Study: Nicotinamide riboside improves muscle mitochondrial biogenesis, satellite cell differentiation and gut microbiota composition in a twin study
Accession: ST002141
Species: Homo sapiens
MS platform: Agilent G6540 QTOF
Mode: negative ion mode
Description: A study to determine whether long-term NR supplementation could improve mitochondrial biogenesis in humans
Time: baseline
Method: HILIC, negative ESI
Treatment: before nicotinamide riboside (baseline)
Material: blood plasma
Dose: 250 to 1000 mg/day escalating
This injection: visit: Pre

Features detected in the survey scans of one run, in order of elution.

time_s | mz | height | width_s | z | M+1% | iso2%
26 | 837.008 | 9.2e2 | 15 | - | - | -
26 | 813.013 | 8.7e2 | 5 | - | - | -
26 | 1019.015 | 8.4e2 | 10 | - | - | -
27 | 639.003 | 1.1e3 | 32 | - | - | -
27 | 292.988 | 1.1e3 | 34 | - | - | -
27 | 729.003 | 1.1e3 | 31 | - | - | -
27 | 775.004 | 1.1e3 | 32 | - | - | -
27 | 671.002 | 1.1e3 | 30 | - | - | -
27 | 721.006 | 1.1e3 | 27 | - | - | -
27 | 328.993 | 9.9e2 | 15 | - | - | -
27 | 853.001 | 9.8e2 | 26 | - | - | -
27 | 805.007 | 9.6e2 | 20 | - | - | -
27 | 819.009 | 9.4e2 | 10 | - | - | -
27 | 903.011 | 9.2e2 | 21 | - | - | -
27 | 939.011 | 9.0e2 | 15 | - | - | -
28 | 691.003 | 1.2e3 | 28 | - | - | -
28 | 364.993 | 1.2e3 | 17 | - | - | -
28 | 799.006 | 1.1e3 | 22 | - | - | -
28 | 240.989 | 1.1e3 | 8 | - | - | -
28 | 648.997 | 1.1e3 | 5 | - | - | -
28 | 611.002 | 1.1e3 | 28 | - | - | -
28 | 937.003 | 1.1e3 | 11 | - | - | -
28 | 694.993 | 1.1e3 | 3 | - | - | -
28 | 881.004 | 1.1e3 | 10 | - | - | -
28 | 809.004 | 1.1e3 | 5 | - | - | -
28 | 773.007 | 1.0e3 | 8 | - | - | -
28 | 737.004 | 1.0e3 | 37 | - | - | -
28 | 979.013 | 1.0e3 | 4 | - | - | -
28 | 688.999 | 9.6e2 | 4 | - | - | -
28 | 901.007 | 9.5e2 | 8 | - | - | -
28 | 312.991 | 9.4e2 | 13 | - | - | -
28 | 252.988 | 9.3e2 | 10 | - | - | -
28 | 811.011 | 9.2e2 | 12 | - | - | -
28 | 957.012 | 9.1e2 | 29 | - | - | -
28 | 867.016 | 8.4e2 | 4 | - | - | -
28 | 875.008 | 8.4e2 | 34 | - | - | -
28 | 941.009 | 8.3e2 | 17 | - | - | -
28 | 820.999 | 8.1e2 | 13 | - | - | -
28 | 951.012 | 8.0e2 | 16 | - | - | -
28 | 298.996 | 1.1e3 | 25 | - | - | -
